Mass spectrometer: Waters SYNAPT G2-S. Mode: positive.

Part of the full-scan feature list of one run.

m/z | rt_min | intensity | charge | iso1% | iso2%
189.127 | 6.40 | 1.2e3 | - | - | -
213.163 | 6.40 | 1.0e3 | - | - | -
305.171 | 6.46 | 2.6e3 | - | - | -
279.156 | 6.46 | 2.6e3 | - | - | -
481.201 | 6.46 | 2.2e3 | - | - | -
451.155 | 6.46 | 2.2e3 | - | - | -
247.168 | 6.46 | 2.1e3 | - | - | -
411.233 | 6.46 | 2.1e3 | - | - | -
177.163 | 6.46 | 1.9e3 | - | - | -
353.156 | 6.46 | 1.7e3 | - | - | -
397.181 | 6.46 | 1.6e3 | - | - | -
231.173 | 6.46 | 1.5e3 | - | - | -
351.139 | 6.46 | 1.5e3 | - | - | -
217.158 | 6.46 | 1.5e3 | - | - | -
291.193 | 6.46 | 1.4e3 | - | - | -
391.207 | 6.46 | 1.3e3 | - | - | -
351.212 | 6.46 | 1.3e3 | - | - | -
303.156 | 6.46 | 1.2e3 | - | - | -
141.069 | 6.46 | 1.1e3 | - | - | -
509.232 | 6.46 | 1.1e3 | - | - | -
337.161 | 6.46 | 1.0e3 | - | - | -
213.126 | 6.46 | 6.5e2 | - | - | -
295.225 | 6.54 | 2.5e3 | - | - | -
372.271 | 6.54 | 2.4e3 | - | - | -
177.090 | 6.54 | 2.2e3 | - | - | -
319.149 | 6.54 | 1.4e3 | - | - | -
191.143 | 6.54 | 1.4e3 | - | - | -
551.241 | 6.54 | 1.3e3 | - | - | -
335.182 | 6.54 | 1.2e3 | - | - | -
293.171 | 6.54 | 1.2e3 | - | - | -
353.246 | 6.60 | 1.9e3 | - | - | -
301.141 | 6.60 | 1.9e3 | - | - | -
553.255 | 6.60 | 1.5e3 | - | - | -
277.177 | 6.60 | 1.2e3 | - | - | -
229.157 | 6.60 | 1.0e3 | - | - | -
215.142 | 6.60 | 9.2e2 | - | - | -
315.194 | 6.60 | 9.1e2 | - | - | -
207.137 | 6.68 | 2.6e3 | - | - | -
151.075 | 6.68 | 2.4e3 | - | - | -
360.215 | 6.68 | 2.4e3 | - | - | -
219.137 | 6.68 | 2.3e3 | - | - | -
498.170 | 6.68 | 2.3e3 | - | - | -
407.201 | 6.68 | 2.2e3 | - | - | -
275.200 | 6.68 | 2.0e3 | - | - | -
175.148 | 6.68 | 2.0e3 | - | - | -
263.162 | 6.68 | 2.0e3 | - | - | -
235.168 | 6.68 | 1.8e3 | - | - | -
225.184 | 6.68 | 1.7e3 | - | - | -
245.152 | 6.68 | 1.6e3 | - | - | -
353.228 | 6.68 | 1.4e3 | - | - | -
307.187 | 6.68 | 1.2e3 | - | - | -
259.131 | 6.68 | 1.1e3 | - | - | -
289.178 | 6.68 | 1.0e3 | - | - | -
536.245 | 6.68 | 9.2e2 | - | - | -
130.050 | 6.74 | 2.5e3 | - | - | -
428.277 | 6.74 | 2.2e3 | - | - | -
446.287 | 6.74 | 1.7e3 | - | - | -
251.162 | 6.74 | 1.1e3 | - | - | -
361.198 | 6.74 | 9.3e2 | - | - | -
271.167 | 6.74 | 8.6e2 | - | - | -
125.986 | 6.74 | 8.1e2 | - | - | -
333.203 | 6.74 | 7.4e2 | - | - | -
509.269 | 6.74 | 5.4e2 | - | - | -
379.209 | 6.82 | 2.3e3 | - | - | -
419.236 | 6.82 | 1.5e3 | - | - | -
353.192 | 6.82 | 1.4e3 | - | - | -
283.169 | 6.82 | 1.4e3 | - | - | -
217.031 | 6.82 | 1.1e3 | - | - | -
303.194 | 6.82 | 8.9e2 | - | - | -
301.073 | 6.82 | 8.9e2 | - | - | -
259.169 | 6.82 | 8.8e2 | - | - | -
373.197 | 6.82 | 8.1e2 | - | - | -
194.116 | 6.82 | 6.5e2 | - | - | -
409.218 | 6.88 | 2.1e3 | - | - | -
465.207 | 6.88 | 1.9e3 | - | - | -
249.183 | 6.88 | 1.7e3 | - | - | -
463.190 | 6.88 | 1.6e3 | - | - | -
537.262 | 6.88 | 1.5e3 | - | - | -
347.182 | 6.88 | 1.5e3 | - | - | -
541.292 | 6.88 | 1.1e3 | - | - | -
375.212 | 6.88 | 9.3e2 | - | - | -
477.236 | 6.88 | 7.1e2 | - | - | -
123.080 | 6.88 | 5.1e2 | - | - | -
339.266 | 6.94 | 2.6e3 | - | - | -
399.322 | 6.94 | 2.5e3 | - | - | -
428.299 | 6.94 | 2.0e3 | - | - | -
227.070 | 6.94 | 1.7e3 | - | - | -
321.256 | 6.94 | 1.0e3 | - | - | -
319.224 | 6.94 | 9.0e2 | - | - | -
331.186 | 6.94 | 6.7e2 | - | - | -
487.248 | 7.02 | 2.0e3 | - | - | -
563.280 | 7.02 | 1.9e3 | - | - | -
199.147 | 7.02 | 1.4e3 | - | - | -
215.178 | 7.02 | 1.3e3 | - | - | -
213.163 | 7.02 | 1.2e3 | - | - | -
381.313 | 7.02 | 1.1e3 | - | - | -
337.197 | 7.02 | 9.3e2 | - | - | -
457.234 | 7.02 | 9.2e2 | - | - | -
291.229 | 7.02 | 9.0e2 | - | - | -
523.283 | 7.08 | 2.3e3 | - | - | -
158.976 | 7.08 | 2.0e3 | - | - | -
462.246 | 7.08 | 1.4e3 | - | - | -
288.160 | 7.08 | 1.0e3 | - | - | -
321.240 | 7.08 | 8.1e2 | - | - | -
464.277 | 7.08 | 8.0e2 | - | - | -
195.911 | 7.16 | 5.7e2 | - | - | -
481.275 | 7.16 | 4.2e2 | - | - | -
366.261 | 7.22 | 2.3e3 | - | - | -
249.145 | 7.22 | 4.7e2 | - | - | -
301.139 | 7.22 | 3.7e2 | - | - | -
175.111 | 7.22 | 2.8e2 | - | - | -
469.237 | 7.30 | 2.5e3 | - | - | -
308.205 | 7.30 | 9.7e2 | - | - | -
243.209 | 7.30 | 8.5e2 | - | - | -
293.208 | 7.30 | 6.5e2 | - | - | -
495.252 | 7.36 | 1.5e3 | - | - | -
291.156 | 7.36 | 6.3e2 | - | - | -
303.230 | 7.41 | 1.9e3 | - | - | -
441.185 | 7.41 | 1.8e3 | - | - | -
517.235 | 7.41 | 9.7e2 | - | - | -
527.241 | 7.41 | 9.0e2 | - | - | -
527.313 | 7.41 | 8.5e2 | - | - | -
493.239 | 7.41 | 6.1e2 | - | - | -
218.157 | 7.41 | 2.5e2 | - | - | -
471.253 | 7.49 | 1.6e3 | - | - | -
149.023 | 7.49 | 1.5e3 | - | - | -
507.251 | 7.49 | 5.0e2 | - | - | -
365.228 | 7.49 | 4.4e2 | - | - | -
537.299 | 7.55 | 1.5e3 | 1 | 38 | -
497.266 | 7.55 | 9.9e2 | - | - | -
275.161 | 7.55 | 5.1e2 | - | - | -
229.154 | 7.55 | 2.8e2 | - | - | -
289.123 | 7.63 | 2.4e2 | - | - | -
491.259 | 7.69 | 1.0e3 | - | - | -
370.292 | 7.69 | 9.2e2 | - | - | -
505.275 | 7.69 | 8.7e2 | - | - | -
293.171 | 7.69 | 7.4e2 | - | - | -
207.109 | 7.69 | 5.2e2 | - | - | -
333.200 | 7.69 | 4.1e2 | - | - | -
148.112 | 7.69 | 2.2e2 | - | - | -
174.089 | 7.77 | 4.1e2 | - | - | -
101.964 | 7.77 | 2.9e2 | - | - | -
141.066 | 7.77 | 2.8e2 | - | - | -
132.055 | 7.77 | 2.7e2 | - | - | -
287.160 | 7.77 | 2.5e2 | - | - | -
110.009 | 7.77 | 1.5e2 | - | - | -
100.956 | 7.82 | 2.1e3 | - | - | -
115.964 | 7.82 | 1.7e3 | - | - | -
191.179 | 7.82 | 1.3e3 | - | - | -
259.166 | 7.82 | 1.1e3 | - | - | -
359.217 | 7.82 | 1.1e3 | - | - | -
466.295 | 7.82 | 4.6e2 | - | - | -
288.920 | 7.82 | 4.6e2 | - | - | -
381.219 | 7.82 | 2.8e2 | - | - | -
116.972 | 7.82 | 2.6e2 | - | - | -
268.262 | 7.88 | 2.0e3 | - | - | -
496.260 | 7.88 | 8.0e2 | - | - | -
236.164 | 7.88 | 5.8e2 | - | - | -
251.161 | 7.88 | 5.2e2 | - | - | -
213.143 | 7.88 | 4.5e2 | - | - | -
179.064 | 7.88 | 4.3e2 | - | - | -
245.150 | 7.88 | 2.9e2 | - | - | -
303.192 | 7.88 | 2.3e2 | - | - | -
307.224 | 7.88 | 2.1e2 | - | - | -
163.096 | 7.88 | 1.4e2 | - | - | -
337.232 | 7.96 | 2.4e3 | - | - | -
249.182 | 7.96 | 1.0e3 | - | - | -
353.207 | 7.96 | 9.6e2 | - | - | -
152.069 | 7.96 | 2.1e2 | - | - | -
307.186 | 8.02 | 1.9e3 | - | - | -
117.959 | 8.02 | 7.5e2 | - | - | -
237.145 | 8.02 | 7.3e2 | - | - | -
186.184 | 8.02 | 5.0e2 | - | - | -
471.232 | 8.02 | 3.7e2 | - | - | -
125.107 | 8.02 | 2.8e2 | - | - | -
273.091 | 8.02 | 2.7e2 | - | - | -
227.126 | 8.02 | 1.4e2 | - | - | -
141.983 | 8.10 | 1.4e3 | 1 | 19 | -
351.213 | 8.10 | 9.8e2 | - | - | -
375.212 | 8.15 | 1.4e3 | - | - | -
354.284 | 8.15 | 1.2e3 | - | - | -
112.966 | 8.15 | 3.1e2 | - | - | -
141.070 | 8.15 | 1.8e2 | - | - | -
100.510 | 8.23 | 6.1e2 | - | - | -
161.133 | 8.23 | 5.8e2 | - | - | -
325.196 | 8.23 | 3.6e2 | - | - | -
107.085 | 8.23 | 2.1e2 | - | - | -
221.163 | 8.23 | 1.7e2 | - | - | -
200.200 | 8.29 | 2.1e3 | - | - | -
321.202 | 8.29 | 8.9e2 | - | - | -
436.341 | 8.29 | 7.1e2 | 1 | 27 | -
268.298 | 8.29 | 5.5e2 | - | - | -
297.239 | 8.29 | 2.6e2 | - | - | -
312.217 | 8.29 | 1.7e2 | - | - | -
329.205 | 8.35 | 7.4e2 | - | - | -
283.263 | 8.35 | 2.8e2 | - | - | -
277.174 | 8.35 | 2.7e2 | - | - | -
189.112 | 8.35 | 2.3e2 | - | - | -
136.111 | 8.35 | 2.3e2 | - | - | -
124.964 | 8.42 | 1.5e3 | - | - | -
